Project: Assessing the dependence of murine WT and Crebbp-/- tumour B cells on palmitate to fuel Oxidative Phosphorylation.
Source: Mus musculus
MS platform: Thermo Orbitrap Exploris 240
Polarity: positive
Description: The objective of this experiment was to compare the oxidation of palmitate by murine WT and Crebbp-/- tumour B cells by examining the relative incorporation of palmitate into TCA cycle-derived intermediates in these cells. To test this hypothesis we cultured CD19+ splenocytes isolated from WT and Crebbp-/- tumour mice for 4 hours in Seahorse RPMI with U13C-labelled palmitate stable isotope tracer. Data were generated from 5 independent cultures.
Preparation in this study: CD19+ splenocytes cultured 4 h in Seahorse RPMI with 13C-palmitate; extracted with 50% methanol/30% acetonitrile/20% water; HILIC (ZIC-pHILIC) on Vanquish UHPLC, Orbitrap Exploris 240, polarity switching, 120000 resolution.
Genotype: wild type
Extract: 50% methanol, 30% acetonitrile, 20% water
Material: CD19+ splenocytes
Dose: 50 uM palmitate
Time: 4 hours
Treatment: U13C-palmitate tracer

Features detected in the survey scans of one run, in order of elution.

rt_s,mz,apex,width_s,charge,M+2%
1038,126.055,1.0e5,115,-,-
1039,212.051,6.8e4,18,-,-
1039,601.287,5.0e4,95,-,-
1039,212.113,4.3e4,29,-,-
1040,232.118,4.8e4,28,-,-
1040,212.076,4.3e4,5,-,-
1041,175.133,5.4e4,26,-,-
1041,578.274,4.9e4,105,-,-
1041,106.086,4.4e4,199,-,-
1042,118.086,6.1e5,47,-,-
1042,188.092,5.1e4,109,-,-
1043,315.159,2.2e5,127,-,-
1045,152.047,7.7e4,211,-,-
1045,143.040,6.3e4,144,-,-
1046,112.087,9.3e5,5,-,-
1046,103.087,7.4e4,8,-,-
1047,102.055,2.8e5,35,-,-
1048,212.139,7.1e4,18,-,-
1048,203.007,4.9e4,105,-,-
1049,112.087,9.6e5,4,-,-
1049,274.944,6.3e4,154,-,-
1049,323.175,5.9e4,90,-,-
1049,256.984,5.4e4,89,-,-
1049,258.097,4.4e4,11,-,-
1050,235.077,4.2e4,74,-,-
1054,94.065,8.3e4,5,-,-
1054,218.984,5.3e4,77,-,-
1055,194.118,1.0e6,6,-,-
1055,112.087,1.0e6,6,-,-
1056,102.055,2.9e5,11,-,-
1056,217.950,5.4e4,121,-,-
1056,100.039,4.7e4,115,-,-
1057,90.091,3.7e5,136,-,-
1057,120.066,7.0e4,157,-,-
1057,252.049,5.8e4,8,-,-
1058,239.139,7.1e5,157,-,-
1058,179.990,4.7e4,55,-,-
1059,112.087,9.4e5,16,-,-
1059,423.183,5.7e5,109,1,10
1060,212.052,7.0e4,12,-,-
1061,97.991,3.3e5,64,-,-
1061,219.983,5.6e4,152,-,-
1061,212.114,5.3e4,22,-,-
1062,185.092,6.4e4,249,-,-
1063,212.089,4.8e5,42,-,-
1063,101.079,2.8e5,6,-,-
1064,95.061,6.7e5,16,-,-
1064,257.153,5.5e4,64,-,-
1065,175.133,5.0e4,12,-,-
1067,102.055,3.2e5,18,-,-
1069,382.201,1.7e5,110,-,-
1070,123.040,2.8e5,55,-,-
1070,198.001,1.0e5,175,-,-
1071,213.092,1.5e5,192,-,-
1072,139.018,1.9e5,160,-,-
1072,98.071,9.6e4,5,-,-
1072,212.053,6.9e4,24,-,-
1073,212.110,6.3e4,41,-,-
1074,128.071,8.3e4,234,-,-
1075,231.134,7.3e4,204,-,-
1075,124.041,4.6e4,103,-,-
1076,171.149,2.4e5,67,-,-
1077,212.089,3.5e5,21,-,-
1077,100.074,5.7e4,19,-,-
1077,76.076,5.4e4,79,-,-
1079,270.148,4.8e4,21,-,-
1079,119.090,4.3e4,50,-,-
1080,112.087,8.6e5,12,-,-
1080,271.144,7.5e5,24,1,-
1080,215.103,8.4e4,88,-,-
1080,254.064,4.5e4,65,-,-
1081,482.232,4.4e4,20,-,-
1082,201.973,4.2e4,161,-,-
1083,175.133,5.0e4,23,-,-
1083,244.118,4.5e4,52,-,-
1083,253.133,4.2e4,20,-,-
1084,124.041,4.6e4,10,-,-
1085,300.645,3.4e5,234,-,-
1085,226.991,8.8e4,5,-,-
1085,130.086,5.2e4,32,-,-
1086,194.118,1.0e6,17,-,-
1086,213.095,4.4e5,180,-,-
1086,203.085,1.0e5,247,-,-
1087,112.087,8.4e5,10,-,-
1087,212.089,3.9e5,15,-,-
1087,311.945,4.3e4,43,-,-
1088,233.968,8.6e4,142,-,-
1089,212.117,4.2e4,12,-,-
1090,212.139,7.5e4,12,-,-
1090,114.055,4.9e4,63,-,-
1090,229.155,4.5e4,59,-,-
1091,214.099,4.6e5,124,-,-
1091,196.080,7.1e4,131,-,-
1092,119.040,1.1e5,186,-,-
1092,175.133,5.3e4,6,-,-
1093,212.088,3.9e5,14,-,-
1093,292.142,9.8e4,81,-,-
1093,179.064,4.2e4,40,-,-
1094,212.089,3.5e5,19,-,-
1094,164.067,5.1e4,101,-,-
